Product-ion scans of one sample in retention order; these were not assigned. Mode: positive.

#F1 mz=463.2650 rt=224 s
strong (>30%): 463.2585 446.2797 445.3060 445.2720 411.2900 375.3904 364.1804 363.0328 348.1584 337.0759 310.2132 306.0909 305.1297 287.0619 270.0231 251.1440 231.0274
medium (5-30%): 445.2834 289.9410 288.0902 271.0176 134.0602

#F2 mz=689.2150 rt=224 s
strong (>30%): 671.2074 589.2359 563.2189 515.1445 504.1360 465.1319 453.1356 444.2644 400.1675 392.1765 359.0310 350.1222 336.0850 325.1523 312.1378 283.2138 268.0847 263.9828 231.0985 219.1007 151.0404 127.0735

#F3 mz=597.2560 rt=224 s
strong (>30%): 597.2647
medium (5-30%): 537.3021 479.1143 332.1222 314.1411 308.8592 291.0643 176.0701 162.0598
weak (<5%): 579.2008 562.1514 538.2294 535.2642 524.3369 467.1010 460.1226 377.1201 365.0934 231.0971 167.0666 128.0482 127.0409

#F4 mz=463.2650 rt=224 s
strong (>30%): 445.2796 445.2607 436.2408 420.1979 418.1597 401.2177 390.2195 371.1716 363.0983 352.2691 262.1470 256.1947 210.1139 132.0706 130.0713
medium (5-30%): 441.2115 395.0922 391.2106 285.1106 276.9962 117.0971 97.0311

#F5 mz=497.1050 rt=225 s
strong (>30%): 439.0984 426.1438 411.0906 409.2118 394.1184 392.0982 370.3043 356.1073 347.1826 347.0448 321.0943 297.1888 293.1297 288.1824 281.1910 281.0833 280.1553 227.1824 217.1023 202.0763 184.0878 112.1141

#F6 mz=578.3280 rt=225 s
strong (>30%): 562.3214 562.2115 561.1648 560.2917 548.3660 535.3108 533.8438 485.2276 480.1211 426.1645 424.0833 414.2553 392.1643 328.1921 311.1154 301.0812 265.1451 199.1137 184.0793 178.1362 157.0564 133.0943

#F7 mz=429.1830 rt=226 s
strong (>30%): 389.1542 385.1857
medium (5-30%): 412.2115 411.2018 386.1979 348.1660 338.9699 330.1996 303.1111 295.1066 290.0685 267.0345 265.0859 264.1799 257.1485 178.1271 166.8561 144.1098 142.0534 130.0658 100.0773 86.0947

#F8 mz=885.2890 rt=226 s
strong (>30%): 885.2871 721.2110
medium (5-30%): 722.2172 721.2504 677.2276
weak (<5%): 877.1948 868.2629 864.4175 783.1896 758.8315 732.1649 723.4755 678.2427 675.4266 652.7036 635.2103 619.1627 616.4586 498.1662 490.1393 383.0408 335.0999

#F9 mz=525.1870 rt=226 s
strong (>30%): 508.2521 507.0697 491.2194 481.2223 481.1811 464.1965 454.1879 439.2968 438.0522 437.2393 406.1971 369.1998 353.1724 353.1399 347.1032 259.1343 223.1367 211.0287 174.0258 171.1541 151.0596 72.0801

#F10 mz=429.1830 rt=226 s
strong (>30%): 401.1806 385.1839 368.1767 329.1561 312.1965 266.0139 255.1423 241.1932 202.0837 114.0942 103.0412
medium (5-30%): 411.2563 399.1456 345.1721 330.1560 327.9915 234.1967 179.0371 165.0694 149.0985 127.0781 125.1040

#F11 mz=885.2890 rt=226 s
strong (>30%): 885.2847
medium (5-30%): 722.2281 721.2426 721.2158 678.2415 677.2542 677.2231
weak (<5%): 868.4817 868.3262 815.8961 746.1543 741.6852 735.3312 722.1998 650.3324 641.6351 562.0828 511.0926 501.1568 315.0496 205.0760 204.0870

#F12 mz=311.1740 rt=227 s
strong (>30%): 253.2303 154.1235
medium (5-30%): 293.1609 275.1501 253.1110 247.1472 236.0938 222.0388 211.1329 210.1174 191.1508 171.1481 168.1466 150.0637 150.0557 149.0213 136.0647 101.0421 89.0637 89.0592 79.0607 69.0673

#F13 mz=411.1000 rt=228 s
strong (>30%): 285.0951
medium (5-30%): 286.0982 191.0871 191.0809 184.0760 104.1106
weak (<5%): 367.1084 329.0898 312.1430 307.1203 293.1737 289.0249 267.1255 250.1625 227.1791 198.0815 187.0985 175.0857 149.0182 133.0862 70.0705 69.0358

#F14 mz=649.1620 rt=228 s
strong (>30%): 523.1631 523.1386
medium (5-30%): 627.8463 627.7500 619.4413 606.2890 593.5250 553.2733 524.1584 524.1392 503.2079 487.1239 482.5829 481.0957 386.2206 379.1655 320.7627
weak (<5%): 578.2431 578.2192 450.1957 421.8829 86.1032

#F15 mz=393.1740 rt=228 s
strong (>30%): 204.1023 186.0981 160.1186
medium (5-30%): 333.1860 311.9748 289.0810 277.1203 266.1373 250.1344 246.1110 244.1495 221.1588 208.0588 191.0863 161.1166 160.1073 159.0990 151.0364 149.1105 137.1161 121.0327 118.0726

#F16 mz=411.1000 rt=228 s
strong (>30%): 285.0961 191.0809
medium (5-30%): 366.1265 365.1598 362.1339 342.2596 325.0984 325.0038 323.1893 322.1284 263.1358 255.0167 241.2031 239.1658 215.1409 194.1401 187.0869 184.0716 175.0908 145.8755 107.0931 105.0777

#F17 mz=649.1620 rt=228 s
strong (>30%): 649.1705 523.1419
medium (5-30%): 619.4119 542.7314 516.2426 505.0826 487.1663 487.1198 424.2707 200.0680
weak (<5%): 619.4440 617.2186 557.6922 511.2427 481.2713 379.1084 355.2007 334.3904 309.1785 295.0138 265.0852 138.1358

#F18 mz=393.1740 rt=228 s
strong (>30%): 375.0849 333.1821 246.0723 234.1269 204.1131 204.1019 191.0874 186.1027 186.0897 160.1213 160.1088
medium (5-30%): 353.0172 276.9137 264.0912 249.1175 248.0898 246.1185 170.0996 161.1159 154.1629 149.1054 130.0706

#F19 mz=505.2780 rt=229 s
strong (>30%): 494.1742 457.2650 456.8140 456.0930 452.2484 447.1327 437.2511 437.2261 432.2394 416.1078 409.1573 366.0494 353.0150 305.1968 260.1172 230.0969 190.9250
medium (5-30%): 463.2486 433.1519 327.1828 241.0212 86.0982

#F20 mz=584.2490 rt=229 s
strong (>30%): 524.2454 455.1818
medium (5-30%): 540.2071 525.2544 524.2635 516.2676 506.2315 456.2132 456.1879 441.1523 440.2519 398.6759 395.1608 390.1674 377.1572 371.1837 268.1478 235.1175 184.0741 177.0875 140.0762 74.0232

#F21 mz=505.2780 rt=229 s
strong (>30%): 437.2353 190.0813 116.0758
medium (5-30%): 488.1567 465.3611 434.1978 423.0976 405.1458 405.0510 394.2794 394.1815 378.9085 338.2018 331.1556 280.1436 236.1374 227.1086 214.0854 207.0959 175.0198 174.0322 129.0974

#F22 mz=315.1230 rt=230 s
strong (>30%): 166.1218 130.0539 109.1014 84.0448
medium (5-30%): 270.0662 260.1386 251.0125 217.0983 214.1012 209.1351 201.0621 177.0300 165.0994 164.0760 152.0340 142.0549 137.1001 137.0919 136.0902 122.0267 93.0796 85.0549

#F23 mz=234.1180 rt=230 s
strong (>30%): 142.0870 135.0470 107.0498
medium (5-30%): 206.0614 205.0222 189.0561 161.9855 160.0770 156.0694 153.0626 136.0494 135.0845 135.0357 117.0295 108.9774 108.0429 106.0639 104.0648 91.0587 83.0821 79.0537 77.0464

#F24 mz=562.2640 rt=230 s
strong (>30%): 322.2067 193.1222
medium (5-30%): 545.2457 520.3631 469.2136 441.1042 423.1579 415.0878 356.0905 349.6764 346.2027 330.0688 323.1941 322.1919 322.1604 298.1790 272.1422 194.1259 148.1228 147.1214 147.1136 130.0875

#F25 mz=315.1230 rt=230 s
strong (>30%): 166.1263 152.0361 137.0983 130.0533 84.0493
medium (5-30%): 298.0766 210.0626 177.0566 174.0702 167.1301 152.0460 138.0016 130.0461 126.0978 125.0300 124.0414 109.1004 100.1172 100.1105 84.0432 81.0409 67.0544

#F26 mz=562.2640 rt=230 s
strong (>30%): 322.2064 193.1218
medium (5-30%): 545.2085 454.5508 418.9843 348.1986 340.2211 340.2046 325.0858 323.2120 243.1430 218.0890 207.0663 194.1228 165.1283 148.1242 148.1074 147.1154 145.0496 130.0870 116.1164 116.1091

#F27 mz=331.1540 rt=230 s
strong (>30%): 289.1100 196.1464 196.1347 156.0651
medium (5-30%): 285.1768 249.0847 242.1423 232.1054 227.0892 215.0673 215.0606 206.1338 197.1334 168.1426 168.1355 140.1419 134.0504 129.1072 110.0618 85.0427 84.0837 70.0672

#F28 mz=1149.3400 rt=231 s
strong (>30%): 593.1555 363.1288 287.0533
medium (5-30%): 1149.3275 1022.2087 1009.7289 845.2343 844.2214 843.2412 843.2144 825.2047 652.3282 651.2167 539.1642 465.1310 381.1374 364.1338 308.0957 288.0610 288.0492 220.0947 163.0654

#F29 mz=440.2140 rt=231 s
strong (>30%): 422.2492 400.1981 353.1025 345.1575 339.0446 311.1660 310.1652 310.1057 292.1023 289.1986 279.1541 279.0777 270.1138 269.0791 244.2018 204.0687 184.0866 184.0744 159.0343 145.1097 128.0774 126.0575

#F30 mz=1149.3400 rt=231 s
strong (>30%): 593.1525 287.0558
medium (5-30%): 1149.3293 1130.2375 1129.2159 1105.4930 845.2611 844.2426 843.2279 843.1948 670.2269 669.2277 667.1997 594.1569 593.1735 539.1802 381.1485 288.0617 163.0683 117.0540
weak (<5%): 753.1282 159.0582

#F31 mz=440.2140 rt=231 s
strong (>30%): 432.0416 422.2970 398.7758 376.1460 367.0045 331.1964 326.9102 325.1430 324.0813 301.0551 279.0903 278.1065 239.0212 230.1216 214.1334 179.0772 166.0512 147.0109 140.0752 125.0357 121.0356 104.1109

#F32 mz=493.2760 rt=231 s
strong (>30%): 379.2679
medium (5-30%): 380.2748 365.0359 149.0211
weak (<5%): 478.2333 476.2817 475.2300 434.1005 422.2589 413.1351 406.0843 404.1832 385.0605 324.1740 280.1337 229.1176 229.0564 225.0239 223.1224 167.0336 149.1331 126.0544

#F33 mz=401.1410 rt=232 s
strong (>30%): 343.1327 301.1166
medium (5-30%): 344.1147 340.2555 328.0884 327.1081 325.1244 321.1754 305.0860 302.9776 301.1304 298.1506 271.1089 270.0831 242.1812 219.0869 217.0869 205.1062 203.1195 184.0731 139.0470 78.0502

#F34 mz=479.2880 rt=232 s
strong (>30%): 420.1938 412.1135 408.2340 399.2117 394.1608 392.0988 392.0327 376.1774 375.1721 353.2474 341.0724 319.1221 317.0989 289.1006 289.0869 216.1093 184.0722 161.1348 151.0428 139.1188 124.0729 107.0907

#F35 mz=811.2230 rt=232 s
strong (>30%): 811.2231
medium (5-30%): 767.2843 765.2590 765.1281 744.2649 717.2562 685.1896 678.3439 668.1233 604.1541 600.1552 598.2377 591.9500 568.7021 535.1201 425.2160 415.1669 375.6584 222.0543 207.0713
weak (<5%): 455.8788 344.0791

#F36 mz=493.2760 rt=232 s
strong (>30%): 379.2713
medium (5-30%): 437.2272 380.2742 379.2971 331.2040
weak (<5%): 437.2409 421.2476 407.1782 405.2006 381.1740 379.2427 351.1286 332.0868 315.7018 297.1565 295.1514 277.1118 273.0550 237.1246 156.0653 100.1155 70.0343

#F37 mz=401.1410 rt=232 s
strong (>30%): 343.1279 301.1204
medium (5-30%): 343.1542 337.6684 331.1152 327.1154 327.1027 316.0884 302.1252 298.2020 269.7817 269.0538 255.1640 248.0866 247.0944 241.0723 213.0682 187.0810 186.0968 180.0765 171.0678 143.1153

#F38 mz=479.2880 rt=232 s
strong (>30%): 462.2707 462.2469 422.1195 419.2054 362.1005 353.1271 351.1655 330.2099 319.1245 317.0544 309.1238 291.0361 271.0238 255.1681 232.0627 227.0747 224.0971 216.0733 192.1430 152.1031 116.0378 115.0430

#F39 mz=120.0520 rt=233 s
strong (>30%): 103.0540 91.0571 77.0384
medium (5-30%): 118.0827 118.0727 118.0667 103.0614 102.0538 102.0450 93.0640 92.0559 91.0514 78.0457 65.0408
weak (<5%): 117.0599 116.0619 105.0575 104.0575 104.0471 102.0374 93.0727 78.0316

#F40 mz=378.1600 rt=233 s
strong (>30%): 361.2160 360.2212 351.0505 322.1213 297.1209 287.1545 277.1461 260.1619 252.1230 249.1042 246.1693 245.0963 235.1889 220.1325 189.1072 153.0954 149.0156 147.0632 134.0622 95.0605
medium (5-30%): 331.1685 177.0775

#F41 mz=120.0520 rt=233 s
strong (>30%): 103.0555 77.0381
medium (5-30%): 118.0615 103.0640 91.0579 91.0517 65.0408
weak (<5%): 95.9985 94.0674 93.0619 92.0604 92.0468 78.0425 65.0356 53.0396 52.0236

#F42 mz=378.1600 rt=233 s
strong (>30%): 361.1659 293.1929 277.1085 249.1192 210.0899 207.0367 201.0314 176.1161 165.0245 126.0627 85.0686
medium (5-30%): 351.0939 342.1643 295.0774 277.0321 236.1008 224.1033 215.0898 202.0725 149.0592 131.0473 119.0535

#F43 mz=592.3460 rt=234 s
strong (>30%): 287.0639 287.0546
medium (5-30%): 531.3760 493.1903 476.1207 453.1732 447.0417 413.1344 383.1283 344.1523 322.0955 276.0554 273.0879 232.1032 207.0627 184.0679 145.0461 144.0702 129.0558 127.0467 127.0372 85.0302

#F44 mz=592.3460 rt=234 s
strong (>30%): 287.0596 287.0469 127.0373
medium (5-30%): 576.1277 541.2505 536.1590 525.1702 463.1092 444.1533 431.0874 395.1446 389.1759 379.1613 372.1888 354.1957 307.0694 300.0418 200.0749 171.0214 103.0374 94.0322 71.0497

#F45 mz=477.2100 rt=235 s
strong (>30%): 459.3020 459.2853 431.1953 392.1106 388.2179 378.0818 368.0935 350.2505 344.1118 316.1048 316.0749 313.0397 309.0831 289.0484 286.0478 252.0938 232.1312 220.1364 198.0972 180.1384 163.0365 154.1214

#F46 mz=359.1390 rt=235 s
strong (>30%): 329.1039 327.0549 324.1892 301.1194 299.0841 261.0710 248.1120 248.0808 243.9084 243.0515 239.0582 233.0432 232.1614 199.0761 199.0631 198.0602 146.1027 141.1086 119.0502 114.0940 86.0954 70.0660

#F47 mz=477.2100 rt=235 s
strong (>30%): 459.3081 459.2885 396.1410 378.2024 367.1633 294.0654 256.1598 184.1642 99.0461
medium (5-30%): 442.1693 419.2085 404.2062 402.0427 398.1796 359.1013 343.1121 326.1681 310.1304 230.9841 213.1233 121.0325 85.0301

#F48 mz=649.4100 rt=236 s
strong (>30%): 620.4147 619.4172 523.1455
medium (5-30%): 564.2595 524.1464 521.1291 492.7765 451.3341 320.1932 133.0903
weak (<5%): 631.3108 625.3848 620.3751 613.2140 588.3134 526.1475 518.3508 496.0821 404.1465 177.0561 137.1016 112.0792

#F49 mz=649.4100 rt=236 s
strong (>30%): 619.4191 619.3974
medium (5-30%): 649.4127 620.4510 620.4117 566.1834 525.1492 523.1485 445.1101 235.1464
weak (<5%): 637.2095 606.4290 582.2289 552.3071 524.1708 500.1226 423.1688 361.0499 290.0710 263.1284 177.1071 136.0933

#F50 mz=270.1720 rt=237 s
strong (>30%): 170.1151 153.0914 152.1091 109.1019
medium (5-30%): 171.1345 170.1400 170.1232 135.0876 135.0802 125.0995 125.0936 124.1179 124.1092 110.1023 107.0857 95.0860 93.0710 83.0897 81.0693 79.0554 67.0619 67.0568

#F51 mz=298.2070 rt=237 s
strong (>30%): 216.0644 112.1189 112.1111
medium (5-30%): 228.0164 217.0720 216.0727 200.0651 199.0763 188.0719 162.0923 151.0398 144.0795 139.1091 133.1048 114.1011 114.0946 114.0868 113.1169 109.1086 107.0891 96.0890 83.0867

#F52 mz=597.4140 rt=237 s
strong (>30%): 580.4159 554.2876 481.1296 467.3271 453.3392 450.2318 398.4013 357.2863 354.2338 292.0845 241.2087 228.1614 227.1806 114.0911
medium (5-30%): 511.9261 477.2665 470.3680 340.2615 310.1608 273.0761 244.2052 113.1119

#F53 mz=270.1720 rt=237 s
strong (>30%): 170.1173 153.0907 152.1084 109.1018
medium (5-30%): 188.1261 171.1215 170.1260 167.0522 135.0871 125.0953 124.1188 124.1100 110.1027 109.0651 107.0875 81.0700 79.0586 67.0565 67.0507
weak (<5%): 209.0670 138.0088 134.0952

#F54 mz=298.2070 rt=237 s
strong (>30%): 216.0669 114.0997 114.0915 112.1119
medium (5-30%): 282.0943 227.1775 217.1181 217.0657 211.0878 200.0777 200.0422 181.0809 173.1284 139.1164 133.1017 113.1225 112.1190 110.0598 109.1038 100.9357 96.0826 67.0532

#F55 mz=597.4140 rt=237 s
strong (>30%): 580.3998 537.5898 470.3860 354.2351 340.2581 227.1891
medium (5-30%): 580.4238 580.1735 579.4288 470.3650 467.3196 453.3521 435.3387 357.2840 354.2559 349.0798 341.2487 292.0917 241.1549 228.1566 224.1314 114.0890

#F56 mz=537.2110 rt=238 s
strong (>30%): 507.3217
medium (5-30%): 508.3323 508.3119 467.1561 465.2316 377.0302 130.0906 84.0826
weak (<5%): 511.1432 506.2168 475.2273 426.1736 424.2281 398.2238 373.1525 365.1440 304.9989 250.0807 212.1024 209.0964 202.0793 161.0645

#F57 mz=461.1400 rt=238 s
strong (>30%): 286.1407 285.1439 285.1325 285.1213
medium (5-30%): 421.3244 403.1054 402.1894 372.1786 345.1591 335.0789 332.9991 327.2078 319.1012 300.2141 287.1183 283.1732 266.1259 244.1168 230.1272 207.0186 200.0269 176.0322

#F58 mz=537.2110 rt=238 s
strong (>30%): 507.3156
medium (5-30%): 508.3426 508.3203 436.1681 377.0444 377.0266 295.1421
weak (<5%): 492.1520 458.1502 438.1876 436.0157 425.2305 411.1843 392.2028 329.1290 323.1369 319.1303 311.1982 239.0833 230.0412 229.1050 127.0419

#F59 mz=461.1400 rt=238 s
strong (>30%): 443.1557 426.2056 419.1980 418.2367 417.2042 400.1444 382.9777 370.1430 344.1489 343.0639 331.0224 327.1551 301.1693 296.0604 285.1317 247.1326 191.0307 120.0806 80.0521
medium (5-30%): 394.8496 316.0537 219.0953

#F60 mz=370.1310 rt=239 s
strong (>30%): 353.1418 183.0394 154.0627 137.0432
medium (5-30%): 352.1485 287.1516 281.1841 271.1136 270.0426 264.1013 222.9479 194.1252 189.9241 179.0353 155.0699 155.0618 154.0720 137.0316 128.0779 113.0372 95.0627 73.0274

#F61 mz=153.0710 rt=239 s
strong (>30%): 123.0522 95.0618 95.0558
medium (5-30%): 128.0501 127.0526 125.0678 124.0698 124.0647 123.0611 122.0962 110.0543 94.0710 94.0139 92.0551 85.0457 81.0430 81.0221 77.0424 70.9837 69.0516 69.0457 58.0647

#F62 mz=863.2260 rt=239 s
strong (>30%): 287.0574
medium (5-30%): 289.0882 288.0708 288.0558 271.1002 271.0833 145.0495 127.0410
weak (<5%): 863.2280 433.1280 415.1237 397.1131 379.1084 331.1044 329.0693 272.0851 253.0795 253.0647 205.0814 187.0614 127.0349 109.0290

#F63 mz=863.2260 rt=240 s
strong (>30%): 287.0553
medium (5-30%): 313.0868 289.0984 288.0579 271.0815 253.0708 145.0575 145.0501 127.0406 109.0321
weak (<5%): 846.3396 737.2199 433.1487 415.1382 415.1188 329.0746 288.0701 245.1003 229.0800 205.0717 199.0686 127.0491

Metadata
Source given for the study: cover crops
Preparation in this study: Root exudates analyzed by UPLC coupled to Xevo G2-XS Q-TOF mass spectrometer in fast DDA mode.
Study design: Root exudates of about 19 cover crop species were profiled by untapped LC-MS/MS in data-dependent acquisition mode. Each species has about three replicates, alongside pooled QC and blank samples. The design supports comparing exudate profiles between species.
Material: root exudate
Title: CoverCrop RootExudates LCMS/MS DDA
